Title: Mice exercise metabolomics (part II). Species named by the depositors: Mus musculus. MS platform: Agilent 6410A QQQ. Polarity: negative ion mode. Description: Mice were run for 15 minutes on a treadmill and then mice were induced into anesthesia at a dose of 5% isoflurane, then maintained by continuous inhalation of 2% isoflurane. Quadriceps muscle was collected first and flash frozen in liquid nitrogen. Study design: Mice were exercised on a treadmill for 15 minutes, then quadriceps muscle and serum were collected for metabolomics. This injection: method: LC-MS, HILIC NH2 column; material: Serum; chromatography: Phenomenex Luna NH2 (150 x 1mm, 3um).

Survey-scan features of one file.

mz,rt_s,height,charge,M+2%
263.060,1702,1.1e3,-,-
271.162,1702,1.1e3,-,-
487.284,1702,8.5e2,-,-
199.807,1702,8.5e2,-,-
160.845,1702,8.0e2,-,-
209.071,1703,1.1e3,-,-
192.071,1705,9.1e2,-,-
297.824,1705,8.3e2,-,-
134.898,1706,1.6e3,-,-
195.813,1706,1.5e3,-,-
1040.038,1707,1.4e3,1,-
227.205,1709,1.6e3,-,-
134.901,1710,1.6e3,-,-
235.186,1710,1.5e3,-,-
214.917,1710,1.3e3,-,-
280.990,1710,1.0e3,-,-
193.057,1711,1.6e3,-,-
314.907,1711,1.2e3,-,-
233.927,1713,2.5e3,-,-
258.923,1714,2.8e3,-,-
339.040,1714,1.5e3,-,-
177.045,1714,8.9e2,-,-
171.142,1716,1.6e3,-,-
283.268,1717,3.0e3,1,-
208.075,1717,1.5e3,-,-
209.936,1717,1.5e3,-,-
248.977,1718,3.7e3,-,-
336.907,1718,1.6e3,-,-
287.914,1718,1.6e3,-,-
336.902,1719,2.2e3,1,-
285.105,1720,2.1e3,-,-
209.940,1720,1.7e3,-,-
234.928,1721,2.6e3,-,-
417.077,1721,1.0e3,1,-
176.048,1722,2.3e3,-,-
199.173,1723,1.2e3,-,-
248.050,1723,1.0e3,-,-
174.958,1724,1.4e3,-,-
199.810,1724,9.2e2,-,-
258.926,1725,3.0e3,-,-
272.888,1725,2.0e3,-,-
249.040,1726,3.7e3,-,-
59.018,1726,9.7e2,-,-
314.912,1726,8.8e2,-,-
194.910,1727,3.3e3,-,-
293.180,1727,8.7e2,-,-
997.006,1728,1.0e3,-,-
982.997,1729,1.6e3,1,-
143.112,1729,1.5e3,-,-
310.906,1729,9.9e2,-,-
261.060,1730,2.4e3,-,-
283.267,1731,2.6e3,-,-
157.128,1731,2.3e3,-,-
332.920,1731,8.7e2,-,-
248.048,1732,1.3e3,-,-
280.990,1732,1.1e3,-,-
265.154,1733,2.9e3,-,-
171.145,1733,1.8e3,-,-
227.207,1733,1.7e3,-,-
724.990,1733,1.1e3,-,-
230.990,1733,9.1e2,-,-
136.941,1734,1.7e3,-,-
806.990,1734,8.4e2,-,-
195.816,1735,1.2e3,-,-
263.059,1735,1.2e3,-,-
271.164,1735,8.1e2,-,-
417.081,1736,1.2e3,-,-
325.030,1737,1.6e3,-,-
124.015,1737,9.5e2,-,-
249.045,1738,3.7e3,-,-
312.917,1738,1.8e3,-,-
248.052,1738,1.7e3,-,-
134.903,1738,1.5e3,-,-
724.487,1738,1.3e3,-,-
199.179,1738,1.2e3,-,-
196.912,1738,1.1e3,-,-
115.084,1739,1.3e3,-,-
197.815,1740,1.8e3,-,-
325.023,1741,1.6e3,-,-
211.935,1741,8.4e2,-,-
173.961,1742,1.0e3,-,-
280.987,1742,9.1e2,-,-
143.116,1743,1.6e3,-,-
724.493,1743,1.5e3,-,-
209.938,1744,1.5e3,-,-
713.494,1744,9.4e2,-,-
283.267,1745,2.4e3,-,-
199.175,1745,1.4e3,-,-
235.184,1745,1.3e3,-,-
115.080,1745,1.3e3,-,-
271.158,1745,8.1e2,-,-
227.205,1746,1.8e3,-,-
256.240,1747,1.2e3,-,-
330.979,1747,1.1e3,-,-
176.049,1748,2.4e3,-,-
257.931,1748,8.9e2,-,-
332.921,1748,8.2e2,-,-
297.829,1749,8.3e2,-,-
157.127,1750,2.3e3,-,-
339.038,1750,1.4e3,-,-
280.988,1750,1.1e3,-,-
345.090,1750,9.5e2,-,-
314.907,1750,9.5e2,-,-
196.909,1750,8.3e2,-,-
725.997,1751,1.7e3,1,-
134.898,1751,1.6e3,-,-
199.809,1751,9.8e2,-,-
263.061,1752,1.2e3,-,-
314.911,1752,1.2e3,-,-
345.096,1753,9.2e2,-,-
274.056,1754,1.1e3,-,-
271.165,1754,9.6e2,-,-
214.921,1754,9.2e2,-,-
339.035,1755,1.3e3,-,-
177.045,1756,1.0e3,-,-
258.926,1757,2.8e3,-,-
209.072,1757,1.1e3,-,-
265.151,1759,2.8e3,1,-
312.911,1760,1.9e3,-,-
725.495,1761,1.9e3,-,-
171.141,1761,1.7e3,-,-
330.922,1761,1.5e3,-,-
330.980,1761,9.2e2,-,-
59.017,1762,9.0e2,-,-
199.811,1763,8.3e2,-,-
136.942,1764,1.6e3,-,-
494.971,1764,8.7e2,-,-
230.993,1764,8.4e2,-,-
285.104,1765,2.3e3,-,-
339.040,1766,1.1e3,-,-
310.906,1770,8.2e2,-,-
173.959,1771,1.1e3,-,-
195.036,1771,9.1e2,-,-
180.993,1771,8.1e2,-,-
157.126,1772,2.4e3,-,-
248.047,1772,1.4e3,-,-
177.042,1772,1.0e3,-,-
744.954,1772,9.2e2,-,-
199.808,1773,9.9e2,-,-
174.959,1774,1.2e3,-,-
280.992,1774,1.2e3,-,-
330.923,1775,1.6e3,1,-
209.071,1775,1.1e3,-,-
136.939,1777,1.3e3,-,-
214.917,1777,9.3e2,-,-
280.987,1777,9.1e2,-,-
249.041,1778,3.9e3,-,-
209.939,1778,1.5e3,-,-
272.885,1779,1.7e3,-,-
143.111,1780,1.6e3,-,-
134.897,1781,2.0e3,-,-
330.977,1781,1.0e3,-,-
263.057,1782,1.3e3,-,-
196.906,1782,8.8e2,-,-
275.113,1783,8.0e2,-,-
283.272,1784,2.5e3,-,-
265.155,1784,2.4e3,-,-
134.902,1784,1.5e3,-,-
417.075,1784,1.5e3,-,-
136.943,1784,1.2e3,-,-
310.904,1784,8.9e2,-,-
173.963,1784,8.7e2,-,-
257.929,1784,8.6e2,-,-
214.920,1785,8.1e2,-,-
208.077,1786,1.5e3,-,-
694.959,1786,8.0e2,-,-
258.924,1787,2.9e3,-,-
199.172,1787,1.3e3,-,-
726.500,1787,1.1e3,-,-
292.894,1787,1.0e3,-,-
271.165,1787,9.1e2,-,-
250.981,1787,8.2e2,-,-
234.931,1788,1.8e3,-,-
364.893,1788,1.1e3,-,-
115.083,1788,1.1e3,-,-
195.818,1788,1.1e3,-,-
174.964,1788,1.0e3,-,-
274.055,1789,1.1e3,-,-
345.092,1789,1.0e3,-,-
233.930,1790,1.6e3,-,-
285.103,1792,2.6e3,-,-
287.914,1793,1.3e3,-,-
136.895,1793,8.6e2,-,-
325.021,1795,1.6e3,-,-
339.036,1796,1.3e3,-,-
209.069,1796,8.5e2,-,-
180.993,1796,8.1e2,-,-
271.087,1799,8.6e2,-,-
725.997,1801,1.3e3,-,-
209.937,1802,1.5e3,-,-
227.203,1802,1.4e3,-,-
274.051,1802,1.3e3,-,-
199.807,1803,1.2e3,-,-
292.893,1803,1.0e3,-,-
233.926,1804,2.1e3,-,-
129.094,1804,9.0e2,-,-
193.058,1805,1.9e3,-,-
177.042,1805,1.4e3,-,-
230.990,1806,8.7e2,-,-
261.060,1807,3.0e3,-,-
